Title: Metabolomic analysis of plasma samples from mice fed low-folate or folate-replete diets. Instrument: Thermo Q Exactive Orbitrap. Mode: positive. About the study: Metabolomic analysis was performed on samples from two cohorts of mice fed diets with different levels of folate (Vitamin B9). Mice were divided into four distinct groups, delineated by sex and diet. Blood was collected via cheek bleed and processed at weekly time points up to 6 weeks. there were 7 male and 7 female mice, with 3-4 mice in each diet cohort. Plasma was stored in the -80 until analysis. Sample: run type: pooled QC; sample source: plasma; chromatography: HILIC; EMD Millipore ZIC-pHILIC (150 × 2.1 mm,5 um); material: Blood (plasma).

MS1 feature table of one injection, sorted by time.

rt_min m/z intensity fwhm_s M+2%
5.75 221.092 8.3e4 24 -
5.75 135.060 7.3e4 29 -
5.75 133.099 6.4e4 13 -
5.75 521.329 6.0e4 15 -
5.75 188.129 5.1e4 30 -
5.75 86.099 5.1e4 6 -
5.75 133.101 4.5e4 15 -
5.75 318.170 4.4e4 13 -
5.75 142.050 4.3e4 9 -
5.77 370.233 2.0e5 19 -
5.77 135.096 1.4e5 18 -
5.77 217.068 1.2e5 17 -
5.77 85.028 7.4e4 8 -
5.77 257.165 6.0e4 31 -
5.77 468.389 5.1e4 8 -
5.77 251.185 4.9e4 8 -
5.77 676.207 4.7e4 23 -
5.77 207.088 4.3e4 15 -
5.77 122.071 4.0e4 8 -
5.77 273.134 3.9e4 8 -
5.79 150.091 5.4e4 11 -
5.79 151.123 5.1e4 8 -
5.79 387.153 4.8e4 18 -
5.79 406.222 4.7e4 7 -
5.79 71.085 4.1e4 17 -
5.81 116.107 7.0e4 9 -
5.81 112.076 5.8e4 95 -
5.81 198.088 5.6e4 26 -
5.81 183.113 5.0e4 25 -
5.81 383.876 4.5e4 12 -
5.81 448.350 4.2e4 18 -
5.81 154.098 4.1e4 28 -
5.83 187.058 9.5e4 18 -
5.83 127.087 6.1e4 12 -
5.83 164.107 4.5e4 9 -
5.85 212.076 1.2e5 7 -
5.85 156.110 6.1e4 10 -
5.85 167.045 6.0e4 32 -
5.85 124.076 5.9e4 26 -
5.85 236.916 4.4e4 31 -
5.87 277.180 5.0e4 14 -
5.87 153.102 4.8e4 10 -
5.89 249.123 5.0e4 8 -
5.89 154.061 4.4e4 18 -
5.91 212.175 2.0e5 12 -
5.91 204.132 1.7e5 14 -
5.91 167.082 1.3e5 45 -
5.91 121.028 1.2e5 24 -
5.91 100.112 1.1e5 60 -
5.91 166.123 9.8e4 139 -
5.91 204.199 7.7e4 12 -
5.91 179.064 7.2e4 31 -
5.91 186.149 6.2e4 76 -
5.91 181.122 5.9e4 23 -
5.91 505.222 5.7e4 14 -
5.91 244.191 5.2e4 26 -
5.91 113.060 4.3e4 16 -
5.93 205.121 1.0e5 13 -
5.93 159.113 6.6e4 154 -
5.93 136.087 6.5e4 59 -
5.93 169.122 6.0e4 66 -
5.93 761.585 5.8e4 7 -
5.93 518.901 5.4e4 22 -
5.93 210.186 5.1e4 24 -
5.93 538.013 3.8e4 7 -
5.95 135.107 1.5e5 44 -
5.95 136.108 6.1e4 10 -
5.95 182.118 5.8e4 18 -
5.95 254.175 5.7e4 24 -
5.95 273.134 5.6e4 13 -
5.95 127.075 5.3e4 55 -
5.97 112.051 2.9e5 14 -
5.97 85.028 2.3e5 19 -
5.97 271.140 2.1e5 22 -
5.97 84.044 2.1e5 18 -
5.97 212.077 1.1e5 7 -
5.97 128.107 7.1e4 29 -
5.97 148.097 7.1e4 8 -
5.97 211.108 6.2e4 31 -
5.97 397.915 6.0e4 10 -
5.97 122.096 5.9e4 49 -
5.97 160.133 5.6e4 10 -
5.97 125.036 5.3e4 27 -
5.97 234.185 5.0e4 23 -
5.97 146.983 4.9e4 16 -
5.97 213.146 4.6e4 11 -
5.97 232.118 4.4e4 7 -
5.97 170.093 4.0e4 13 -
5.99 250.988 1.3e5 29 -
5.99 244.933 7.5e4 234 -
5.99 278.903 6.8e4 34 -
5.99 165.139 5.4e4 11 -
5.99 328.202 4.7e4 14 -
5.99 582.838 4.2e4 12 -
5.99 412.889 3.8e4 8 -
6.01 168.090 2.4e5 14 -
6.01 186.113 1.0e5 18 -
6.01 165.091 4.6e4 19 -
6.01 245.113 4.1e4 21 -
6.03 168.077 6.4e4 17 -
6.03 111.117 6.2e4 16 -
6.03 197.154 5.0e4 10 -
6.03 185.129 4.7e4 17 -
6.03 182.081 4.6e4 5 -
6.03 143.040 4.5e4 17 -
6.05 118.081 1.3e5 7 -
6.05 172.170 1.3e5 35 -
6.05 135.117 8.1e4 18 -
6.05 117.066 6.0e4 39 -
6.05 184.064 6.0e4 17 -
6.05 97.065 4.1e4 10 -
6.07 115.123 9.6e4 62 -
6.07 154.123 7.6e4 84 -
6.07 806.567 7.3e4 36 -
6.07 91.107 7.1e4 7 -
6.07 153.066 6.5e4 61 -
6.07 198.149 6.5e4 22 -
6.07 280.121 6.4e4 41 -
6.07 192.888 5.6e4 19 -
6.07 406.222 4.9e4 13 -
6.07 223.096 4.6e4 8 -
6.07 150.066 4.6e4 22 -
6.09 138.116 1.4e5 24 -
6.09 113.090 7.5e4 38 -
6.09 195.138 6.9e4 12 -
6.09 137.071 6.3e4 7 -
6.09 170.081 5.0e4 12 -
6.11 502.158 1.1e5 20 -
6.11 394.189 1.0e5 65 -
6.11 152.082 7.1e4 22 -
6.11 234.918 6.8e4 61 -
6.11 105.074 6.1e4 37 -
6.11 295.165 5.9e4 17 -
6.11 184.108 5.8e4 20 -
6.11 521.329 5.5e4 13 -
6.11 195.113 5.1e4 10 -
6.13 118.081 2.5e5 13 -
6.13 210.079 9.3e4 41 -
6.13 120.093 8.7e4 16 -
6.13 89.071 6.2e4 8 -
6.13 157.170 6.1e4 60 -
6.13 152.107 5.8e4 43 -
6.13 428.204 5.5e4 16 -
6.15 332.096 2.3e5 14 -
6.15 98.071 2.3e5 6 -
6.15 384.221 1.9e5 96 -
6.15 119.085 1.2e5 30 -
6.15 106.086 8.6e4 42 -
6.15 248.164 6.8e4 79 -
6.15 152.071 6.4e4 50 -
6.15 211.097 6.4e4 13 -
6.15 153.127 6.0e4 17 -
6.15 157.122 4.6e4 12 -
6.15 400.181 4.4e4 10 -
6.17 212.180 1.9e5 11 -
6.17 159.028 1.2e5 19 -
6.17 134.081 9.9e4 28 -
6.17 559.150 8.4e4 6 -
6.17 140.071 6.3e4 140 -
6.17 421.322 5.9e4 59 -
6.17 515.315 5.5e4 14 -
6.17 231.134 4.8e4 16 -
6.17 72.081 4.3e4 12 -
6.19 119.083 1.9e5 14 -
6.19 262.144 7.8e4 25 -
6.19 279.232 6.1e4 14 -
6.19 168.113 5.9e4 19 -
6.19 122.096 5.7e4 7 -
6.19 111.080 5.5e4 12 -
6.19 174.113 3.7e4 12 -
6.21 138.043 1.8e5 13 -
6.21 254.175 6.9e4 56 -
6.21 246.134 6.9e4 38 -
6.21 186.149 6.8e4 11 -
6.21 256.263 6.4e4 24 -
6.21 130.032 5.9e4 19 -
6.21 200.128 5.7e4 11 -
6.21 240.123 5.6e4 35 -
6.21 319.166 4.4e4 19 -
6.23 212.015 2.9e5 39 -
6.23 128.071 2.0e5 22 -
6.23 156.077 1.3e5 99 -
6.23 118.093 1.1e5 8 -
6.23 366.210 9.6e4 120 -
6.23 169.134 9.1e4 17 -
6.23 135.060 8.8e4 66 -
6.23 210.113 8.7e4 94 -
6.23 148.060 8.7e4 13 -
6.23 234.185 7.4e4 23 -
6.23 222.113 7.0e4 43 -
6.23 71.085 6.3e4 14 -
6.23 125.073 6.2e4 8 -
6.23 252.997 6.0e4 59 -
6.23 155.118 4.9e4 11 -
6.25 186.124 3.1e5 162 -
6.25 182.085 2.7e5 13 -
6.25 199.181 2.5e5 40 -
6.25 118.053 1.3e5 10 -
6.25 180.102 1.0e5 88 -
6.25 200.164 7.5e4 10 -
